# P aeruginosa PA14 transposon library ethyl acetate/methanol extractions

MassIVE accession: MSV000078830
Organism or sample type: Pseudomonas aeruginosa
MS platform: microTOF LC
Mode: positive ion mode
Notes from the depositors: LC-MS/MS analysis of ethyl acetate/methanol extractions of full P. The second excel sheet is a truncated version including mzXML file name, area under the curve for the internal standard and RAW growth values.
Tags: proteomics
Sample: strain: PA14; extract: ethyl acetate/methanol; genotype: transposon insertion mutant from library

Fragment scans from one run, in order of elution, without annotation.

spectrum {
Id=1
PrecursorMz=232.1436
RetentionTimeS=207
118.064 9
130.066 9
147.069 16
148.065 6
157.007 6
159.082 12
162.054 6
175.064 100
176.061 9
186.069 9
188.069 11
189.085 4
190.085 6
230.147 7
}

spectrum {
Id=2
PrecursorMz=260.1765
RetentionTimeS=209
118.067 7
140.049 8
146.065 10
147.069 40
158.067 19
159.068 85
161.050 11
162.056 59
172.083 15
175.064 100
175.145 7
184.074 13
186.085 14
188.074 24
196.063 9
202.085 13
243.162 10
258.155 18
}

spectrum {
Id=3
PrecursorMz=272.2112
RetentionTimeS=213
146.063 7
147.074 6
158.103 6
159.069 100
160.073 22
168.085 9
172.081 21
173.077 15
174.065 6
175.060 16
184.075 58
185.083 19
186.096 29
188.096 8
198.097 27
208.086 6
223.161 8
270.188 89
}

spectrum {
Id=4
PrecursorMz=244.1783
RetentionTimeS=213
130.066 12
146.063 12
147.070 13
158.063 19
159.069 100
162.054 16
172.073 22
173.082 28
174.050 15
175.062 12
184.079 19
185.084 28
186.084 29
197.091 14
199.092 12
202.034 15
216.096 14
242.151 20
}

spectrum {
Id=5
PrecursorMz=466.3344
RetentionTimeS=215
107.085 12
109.106 13
145.097 13
183.121 12
185.131 12
198.118 12
212.129 12
213.161 15
215.176 17
225.165 29
226.167 12
227.148 25
239.181 21
293.227 17
319.246 26
337.254 100
338.258 31
412.290 58
}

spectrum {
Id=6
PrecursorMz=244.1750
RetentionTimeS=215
92.049 9
121.026 8
132.057 7
146.063 19
147.068 24
159.067 100
159.128 10
160.076 14
172.079 19
173.084 9
174.055 11
175.064 12
176.073 8
184.079 20
186.089 13
199.118 8
201.075 7
242.152 32
}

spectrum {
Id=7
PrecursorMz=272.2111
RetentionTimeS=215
114.041 10
120.053 10
123.117 12
145.056 10
159.069 94
160.069 16
168.081 15
172.079 41
173.085 10
175.061 13
184.075 59
185.077 16
186.080 22
188.072 16
198.092 10
207.112 11
212.020 10
270.184 100
}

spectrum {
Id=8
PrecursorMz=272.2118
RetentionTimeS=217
68.022 7
130.066 8
145.056 16
146.061 24
147.067 11
155.064 8
159.070 75
161.058 9
168.094 14
172.079 40
175.067 15
184.076 50
185.081 50
186.085 12
187.057 7
198.086 9
270.187 100
270.315 10
}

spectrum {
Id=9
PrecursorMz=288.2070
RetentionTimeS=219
146.056 21
159.071 71
160.086 27
162.058 18
168.076 19
172.079 28
175.064 52
183.066 40
184.079 65
185.085 48
188.073 38
198.091 60
201.103 20
268.171 21
270.186 92
271.195 42
272.168 16
286.182 100
}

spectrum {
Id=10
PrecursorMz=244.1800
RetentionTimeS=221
130.066 18
143.075 5
147.067 5
158.063 19
159.071 100
160.069 19
172.078 43
175.067 8
183.095 7
184.078 24
185.084 24
186.094 17
188.035 5
189.080 7
195.788 5
198.095 5
201.085 6
242.155 27
}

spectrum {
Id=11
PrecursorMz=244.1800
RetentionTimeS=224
120.047 8
130.074 7
143.075 7
158.063 9
159.069 100
160.073 8
172.079 42
173.082 17
174.064 8
175.065 8
177.048 8
184.077 35
186.061 17
187.101 10
189.077 10
198.095 8
242.046 9
242.155 21
}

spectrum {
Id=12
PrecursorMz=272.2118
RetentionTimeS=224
132.080 7
158.055 10
159.073 62
160.067 9
172.076 39
173.088 9
175.061 6
176.055 6
178.051 6
183.069 6
184.077 92
185.086 28
186.087 13
188.077 7
194.044 6
202.091 9
242.156 7
270.187 100
}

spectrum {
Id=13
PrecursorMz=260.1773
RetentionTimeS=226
130.066 12
144.047 7
146.063 8
147.069 13
158.061 36
159.071 100
160.075 19
162.057 37
172.078 46
175.065 77
176.069 15
186.094 54
187.096 7
188.071 34
198.096 8
199.098 7
214.125 10
258.153 7
}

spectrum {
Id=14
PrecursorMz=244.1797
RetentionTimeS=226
146.071 4
147.067 13
158.066 9
159.072 100
160.073 10
168.084 11
172.077 22
173.109 5
175.065 17
176.082 5
182.107 4
184.073 11
185.075 13
186.067 7
198.095 7
202.089 10
225.041 4
242.160 19
}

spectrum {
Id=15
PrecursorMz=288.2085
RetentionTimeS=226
146.061 6
158.061 8
159.071 80
160.074 16
162.054 11
172.076 18
174.053 8
175.064 24
183.071 10
184.076 22
185.084 13
186.089 23
197.081 8
198.093 25
199.097 8
270.186 100
271.188 21
286.180 33
}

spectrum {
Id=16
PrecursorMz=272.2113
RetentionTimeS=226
102.093 8
158.063 11
159.069 87
160.074 7
161.090 5
168.083 13
170.062 5
172.078 35
173.075 7
175.066 12
176.051 5
184.077 43
185.085 46
186.087 12
188.070 6
202.096 6
212.104 5
270.187 100
}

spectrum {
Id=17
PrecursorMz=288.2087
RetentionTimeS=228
159.071 39
160.074 8
162.054 7
168.081 5
172.077 15
173.085 9
175.065 9
176.065 3
184.078 6
185.083 6
186.091 11
198.094 12
212.108 4
270.187 100
271.189 21
272.184 4
285.798 3
286.180 21
}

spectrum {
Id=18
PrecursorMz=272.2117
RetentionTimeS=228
130.068 8
147.144 8
158.063 12
159.070 80
160.073 20
168.088 9
172.076 81
173.084 21
175.069 10
184.075 38
185.084 39
186.088 49
188.076 7
198.043 8
212.141 8
214.085 7
232.745 7
270.185 100
}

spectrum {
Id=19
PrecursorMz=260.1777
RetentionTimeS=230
146.063 23
147.070 23
158.061 22
159.070 100
160.074 13
162.057 20
172.078 36
173.084 11
175.065 85
176.070 15
183.071 12
184.076 24
185.084 10
186.092 50
188.070 35
198.093 28
199.097 8
258.154 16
}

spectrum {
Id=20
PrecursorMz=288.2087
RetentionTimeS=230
146.064 26
158.063 43
159.072 39
160.074 18
172.082 26
173.084 15
175.066 75
176.066 20
183.069 19
184.077 27
186.092 37
187.092 9
188.074 16
198.092 53
199.099 18
226.128 13
270.199 19
286.181 100
}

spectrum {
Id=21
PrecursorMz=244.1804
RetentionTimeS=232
130.068 6
145.061 4
146.065 4
153.063 4
159.070 100
160.072 21
168.085 6
172.079 47
173.080 19
184.076 29
185.082 16
186.077 4
188.073 4
199.100 3
242.154 33
}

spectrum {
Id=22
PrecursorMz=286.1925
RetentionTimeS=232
97.056 8
147.071 11
158.064 17
159.075 19
160.074 18
162.055 35
170.072 7
172.080 15
175.064 44
183.068 8
184.080 37
186.060 20
188.071 13
198.095 100
199.094 8
201.075 9
212.109 8
240.140 8
}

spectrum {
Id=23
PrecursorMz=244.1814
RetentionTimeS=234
120.049 3
130.067 6
158.063 6
159.070 100
160.074 20
172.076 35
173.082 10
186.063 5
}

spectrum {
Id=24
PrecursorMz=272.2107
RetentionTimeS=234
130.066 8
146.060 6
159.071 86
160.078 15
168.084 20
172.077 55
173.081 9
174.050 5
175.064 26
184.078 100
185.084 47
186.091 13
198.093 8
199.101 7
200.095 7
202.079 6
252.175 5
270.187 93
}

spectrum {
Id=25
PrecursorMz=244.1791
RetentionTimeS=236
130.066 9
131.078 8
141.069 6
146.059 11
158.063 7
159.071 100
160.076 24
172.076 33
173.082 38
175.069 10
184.088 7
186.054 42
202.089 9
221.119 7
242.155 8
}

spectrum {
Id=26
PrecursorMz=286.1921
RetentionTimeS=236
147.071 24
156.076 29
158.058 43
159.069 63
160.073 48
162.056 40
172.077 55
173.094 28
174.052 37
175.064 100
183.068 33
184.077 62
185.085 32
186.062 22
188.075 55
198.091 61
202.089 18
240.143 27
}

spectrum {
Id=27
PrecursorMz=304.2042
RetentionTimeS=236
91.043 5
116.994 6
158.062 20
159.070 17
162.059 8
175.065 9
176.074 6
180.020 6
184.075 15
185.084 6
186.054 6
188.061 6
198.095 21
202.093 6
286.181 100
287.188 21
288.196 6
302.171 6
}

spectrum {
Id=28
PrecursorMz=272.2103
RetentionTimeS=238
154.064 9
159.070 79
160.076 9
168.081 17
172.077 73
173.082 30
175.062 22
176.057 6
184.076 100
185.086 36
186.091 27
187.100 6
188.079 10
189.085 6
198.086 22
200.106 7
214.102 6
270.188 96
}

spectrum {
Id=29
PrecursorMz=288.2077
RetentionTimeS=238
130.071 15
146.064 13
154.066 15
159.072 57
162.056 16
172.076 21
174.052 13
175.062 53
183.071 18
184.080 33
185.078 18
186.062 41
188.072 13
198.099 42
199.097 14
216.106 13
240.141 12
286.185 100
}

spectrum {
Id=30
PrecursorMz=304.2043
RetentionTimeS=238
146.064 4
147.070 5
158.063 4
159.071 11
162.055 6
174.054 17
175.066 24
177.082 5
186.058 5
188.076 5
198.090 4
215.095 5
224.010 5
256.128 5
284.213 4
286.180 100
287.093 4
287.185 22
}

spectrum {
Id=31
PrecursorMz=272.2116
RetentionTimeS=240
146.064 6
159.069 96
160.074 21
168.084 10
169.088 3
172.075 43
173.084 12
175.064 7
184.076 56
185.087 36
186.088 14
188.074 4
198.097 5
199.106 4
200.109 6
202.088 4
214.126 5
270.186 100
}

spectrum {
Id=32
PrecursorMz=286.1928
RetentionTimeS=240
147.069 13
156.081 18
158.059 24
159.068 86
162.053 42
172.078 53
173.080 14
175.064 100
183.070 21
184.077 45
185.091 17
186.062 39
187.068 14
188.070 21
198.093 92
200.105 14
202.091 23
212.106 21
}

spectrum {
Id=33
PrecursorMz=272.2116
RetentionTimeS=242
158.060 8
159.070 84
160.073 20
162.059 4
168.084 6
169.082 6
172.076 43
173.083 15
174.063 5
175.064 10
176.068 5
183.068 7
184.076 74
185.083 41
186.088 14
198.095 8
199.093 4
270.186 100
}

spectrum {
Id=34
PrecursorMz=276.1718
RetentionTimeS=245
132.047 7
146.060 7
147.068 11
159.068 24
160.073 13
162.055 17
169.083 7
172.080 11
174.054 7
175.066 90
176.065 11
178.046 10
188.071 39
199.101 7
202.086 20
203.090 10
273.205 14
274.186 100
}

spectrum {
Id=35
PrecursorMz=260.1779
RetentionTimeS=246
130.066 3
146.061 15
147.069 22
175.065 100
176.068 12
186.055 5
188.072 22
189.077 7
}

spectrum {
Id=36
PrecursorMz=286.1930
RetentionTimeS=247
146.061 16
158.061 32
159.068 100
160.074 26
162.053 32
172.076 63
174.056 37
175.064 83
176.071 22
183.069 37
184.076 85
185.083 30
186.062 71
188.072 36
198.091 87
199.096 30
226.123 24
284.203 20
}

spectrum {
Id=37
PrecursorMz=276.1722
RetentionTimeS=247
146.065 5
147.070 20
159.070 23
160.072 6
172.077 7
174.053 7
175.061 100
176.066 11
178.055 10
187.088 4
188.073 12
189.079 11
200.100 4
202.091 10
203.084 5
269.769 4
273.206 9
274.182 72
}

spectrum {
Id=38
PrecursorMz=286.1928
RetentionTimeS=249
130.068 10
147.071 15
156.081 15
158.064 11
159.071 80
162.058 23
172.075 28
175.063 43
176.070 11
183.069 28
184.077 59
185.080 33
186.064 24
188.073 25
198.093 100
226.122 17
240.143 10
284.197 25
}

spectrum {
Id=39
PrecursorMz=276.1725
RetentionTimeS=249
133.055 4
146.063 8
147.068 9
159.069 13
160.075 5
162.046 4
173.081 6
175.063 100
176.066 13
177.075 4
186.094 5
188.071 25
189.074 7
202.087 16
227.149 3
258.151 4
273.204 11
274.184 93
}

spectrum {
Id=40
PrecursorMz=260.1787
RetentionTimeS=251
130.068 3
146.062 18
147.070 16
159.070 3
175.066 100
176.069 15
188.072 24
189.078 6
258.181 4
}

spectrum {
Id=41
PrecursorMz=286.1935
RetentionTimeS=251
130.068 12
158.062 34
159.070 100
160.072 25
162.059 21
172.077 34
174.056 17
175.065 40
176.075 19
183.068 31
184.077 100
185.085 18
186.081 15
188.074 19
198.094 96
199.099 22
212.107 28
226.121 12
}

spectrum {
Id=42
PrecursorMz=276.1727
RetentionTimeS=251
146.062 12
147.066 8
159.069 12
160.073 13
172.079 4
173.085 5
174.060 5
175.064 69
176.069 6
178.050 4
186.089 11
188.074 16
189.081 6
202.090 13
230.118 8
273.204 7
274.184 100
}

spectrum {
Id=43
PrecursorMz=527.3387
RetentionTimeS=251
159.074 6
180.183 7
211.131 10
229.152 10
236.172 5
241.174 5
258.178 5
260.173 9
270.188 100
271.189 6
272.208 16
287.277 7
314.140 5
345.228 11
353.113 5
357.197 8
451.795 9
471.127 5
}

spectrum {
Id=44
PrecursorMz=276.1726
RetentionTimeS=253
146.061 14
147.071 11
148.074 4
159.069 12
162.055 5
172.078 5
175.065 100
176.068 14
188.072 29
189.080 8
202.088 22
216.107 3
230.120 3
273.205 6
274.184 66
}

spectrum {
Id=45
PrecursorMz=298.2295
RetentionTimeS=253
120.046 15
130.073 23
132.058 25
154.066 22
159.070 100
160.071 21
172.075 85
173.085 22
174.089 23
185.080 22
186.062 22
211.093 25
212.126 22
233.933 18
256.178 20
296.204 25
}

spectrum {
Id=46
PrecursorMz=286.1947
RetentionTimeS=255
146.062 16
156.084 10
158.063 26
159.070 66
160.075 17
162.057 17
172.078 28
175.065 24
183.070 30
184.077 100
185.084 19
188.073 11
198.092 90
199.098 18
202.087 10
212.108 13
226.126 11
240.143 15
}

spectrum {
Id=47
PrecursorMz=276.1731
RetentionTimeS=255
119.078 4
146.062 10
147.071 11
158.062 5
159.069 30
160.072 11
162.057 6
172.081 6
175.064 86
176.069 10
186.090 6
188.072 19
189.078 4
202.090 9
203.092 4
230.118 4
273.210 10
274.183 100
}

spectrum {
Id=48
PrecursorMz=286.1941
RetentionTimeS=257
146.061 13
158.061 23
159.070 80
160.076 15
162.057 40
172.078 42
173.083 12
174.058 12
175.064 19
176.069 14
183.071 35
184.077 64
185.084 31
186.077 12
188.073 16
198.093 100
199.099 14
212.107 16
}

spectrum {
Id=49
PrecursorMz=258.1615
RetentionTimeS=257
146.063 21
147.071 12
174.057 7
175.065 47
176.068 6
184.079 3
186.058 100
187.062 6
188.072 22
189.083 4
200.077 8
201.075 5
202.087 5
}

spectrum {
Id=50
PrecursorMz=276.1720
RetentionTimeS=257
146.060 7
147.070 13
158.064 4
159.071 19
160.073 6
163.065 3
172.079 7
173.081 7
174.057 4
175.065 62
176.068 8
178.052 4
186.092 10
188.072 19
189.076 5
202.087 16
273.209 17
274.185 100
}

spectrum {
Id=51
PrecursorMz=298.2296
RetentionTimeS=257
123.118 17
145.052 12
158.064 13
159.069 100
160.076 20
162.055 12
165.144 13
172.076 90
173.082 12
176.082 12
185.075 14
186.091 19
210.095 14
216.143 13
225.108 13
226.123 13
230.118 13
296.200 35
}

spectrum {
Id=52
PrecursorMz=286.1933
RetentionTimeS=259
146.060 14
156.080 12
158.060 30
159.070 100
160.075 16
162.056 40
172.077 42
173.086 12
175.066 28
183.069 23
184.076 49
185.083 29
186.085 34
188.073 15
198.093 71
212.109 15
240.138 13
284.202 17
}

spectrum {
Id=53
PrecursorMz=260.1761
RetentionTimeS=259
118.072 5
128.060 4
146.002 4
146.061 22
147.068 26
159.074 5
161.042 4
172.080 4
175.065 100
176.066 25
186.057 59
187.062 17
188.073 20
189.073 12
200.070 7
201.078 6
202.087 8
258.151 64
}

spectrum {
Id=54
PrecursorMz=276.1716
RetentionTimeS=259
146.060 8
147.067 19
148.068 5
159.072 11
160.073 12
161.071 11
172.086 6
173.088 8
175.064 65
176.068 8
188.072 35
189.078 4
202.091 7
216.106 5
221.129 4
273.204 52
274.189 100
276.169 13
}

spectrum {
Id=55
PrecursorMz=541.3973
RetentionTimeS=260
268.164 5
270.188 100
271.196 16
272.204 69
273.207 4
286.179 5
288.199 3
373.867 3
}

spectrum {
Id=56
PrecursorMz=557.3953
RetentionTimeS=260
159.066 5
185.093 8
261.099 8
270.184 82
271.192 5
272.202 96
273.203 37
274.206 7
284.199 6
286.185 100
287.190 9
288.201 43
289.205 11
294.189 4
322.018 7
347.103 4
}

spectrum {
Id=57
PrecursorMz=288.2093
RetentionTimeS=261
130.064 7
158.063 20
159.070 100
160.073 19
162.057 24
172.076 24
173.081 9
175.065 22
176.068 14
183.070 21
184.077 38
185.083 17
186.089 35
188.073 11
198.092 47
199.095 9
226.123 7
286.182 78
}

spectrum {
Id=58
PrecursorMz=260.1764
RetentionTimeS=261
89.077 3
104.047 3
106.072 4
130.066 4
146.062 24
147.071 19
161.042 3
175.064 100
176.066 9
184.070 4
186.057 49
187.063 8
188.072 14
189.075 8
200.101 4
201.081 4
202.080 3
258.148 34
}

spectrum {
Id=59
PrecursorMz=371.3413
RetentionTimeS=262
81.073 8
99.120 7
144.121 8
169.025 6
253.137 7
260.167 7
268.265 100
269.275 26
270.193 6
272.197 5
273.208 9
313.948 5
}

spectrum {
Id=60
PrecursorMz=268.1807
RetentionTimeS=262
158.060 3
159.069 40
160.076 3
168.080 10
172.076 22
173.086 3
184.077 100
185.086 46
186.092 13
198.092 15
199.101 3
}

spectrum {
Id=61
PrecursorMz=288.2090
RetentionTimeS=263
158.061 22
159.070 74
160.074 24
162.057 27
172.077 34
173.082 8
175.064 21
176.071 8
183.069 20
184.076 58
185.082 19
186.087 26
188.073 10
198.093 72
199.096 15
212.107 7
240.140 8
286.182 100
}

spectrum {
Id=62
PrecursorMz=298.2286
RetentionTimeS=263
89.041 11
103.055 10
130.066 10
158.059 16
159.070 100
160.074 25
162.054 12
170.062 11
172.077 58
173.096 11
175.064 15
183.068 10
196.072 13
198.085 11
200.109 10
210.093 19
211.094 13
296.209 32
}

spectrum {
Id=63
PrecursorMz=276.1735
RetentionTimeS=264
146.062 8
147.069 6
159.067 3
175.064 33
176.067 7
188.070 16
273.205 10
274.183 100
}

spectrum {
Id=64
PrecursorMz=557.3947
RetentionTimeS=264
162.054 5
174.058 5
186.083 5
198.095 9
212.112 4
270.188 94
271.189 17
272.203 100
273.204 16
275.177 7
284.199 6
286.182 95
287.185 22
288.194 66
289.203 5
298.216 4
424.946 6
486.158 5
}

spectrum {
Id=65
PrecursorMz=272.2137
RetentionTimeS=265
159.071 68
160.072 12
168.082 8
172.077 44
173.083 10
175.065 11
184.078 77
185.085 34
186.091 11
188.074 4
198.094 6
270.188 100
}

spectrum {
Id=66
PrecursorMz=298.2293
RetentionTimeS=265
102.035 8
158.055 13
159.070 100
160.079 7
161.074 7
172.078 56
173.083 27
183.069 6
185.082 6
186.090 13
187.799 6
198.090 12
210.169 7
230.118 6
240.133 7
244.143 6
254.946 6
296.209 23
}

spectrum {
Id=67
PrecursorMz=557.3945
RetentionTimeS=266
162.063 4
185.084 8
202.107 6
260.163 4
270.186 90
271.190 17
272.203 73
273.203 15
284.209 4
286.180 100
287.186 25
288.197 42
289.203 4
296.094 4
320.944 5
371.148 3
524.772 5
}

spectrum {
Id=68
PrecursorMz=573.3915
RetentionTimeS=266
172.071 3
199.098 5
212.848 5
272.207 5
284.196 5
286.183 100
286.327 3
287.180 17
288.199 55
289.199 6
290.192 5
299.217 4
300.205 4
396.342 5
401.702 3
}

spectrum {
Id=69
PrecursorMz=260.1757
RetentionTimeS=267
132.051 7
146.063 21
147.071 39
158.063 7
159.056 9
160.065 8
162.063 15
172.967 7
174.056 10
175.064 100
176.067 23
186.056 72
187.057 9
188.067 10
200.099 11
204.115 8
257.302 8
258.152 38
}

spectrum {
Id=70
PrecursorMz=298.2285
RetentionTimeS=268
147.067 6
155.072 6
158.060 13
159.070 63
160.075 28
172.078 100
173.084 23
183.069 8
184.078 20
185.088 20
186.097 14
198.092 10
200.110 7
202.080 6
210.091 9
212.102 7
226.120 9
296.202 25
}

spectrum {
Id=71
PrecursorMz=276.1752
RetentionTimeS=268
146.063 4
147.069 7
159.070 5
160.074 8
161.074 5
172.075 3
173.080 3
175.066 32
176.070 5
188.071 6
273.208 21
274.188 100
}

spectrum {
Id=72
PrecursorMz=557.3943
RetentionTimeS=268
160.073 4
162.071 4
185.088 4
198.102 5
268.160 5
270.187 100
271.191 16
272.202 88
273.204 20
284.201 20
285.203 4
286.182 34
287.203 3
288.199 36
289.193 8
405.749 4
520.910 6
}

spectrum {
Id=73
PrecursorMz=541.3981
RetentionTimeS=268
270.189 100
271.192 15
272.204 55
273.205 8
}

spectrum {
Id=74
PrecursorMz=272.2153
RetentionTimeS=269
158.063 5
159.071 100
160.074 15
168.082 9
172.079 71
173.084 15
184.079 76
185.085 35
186.092 16
198.093 5
270.189 91
}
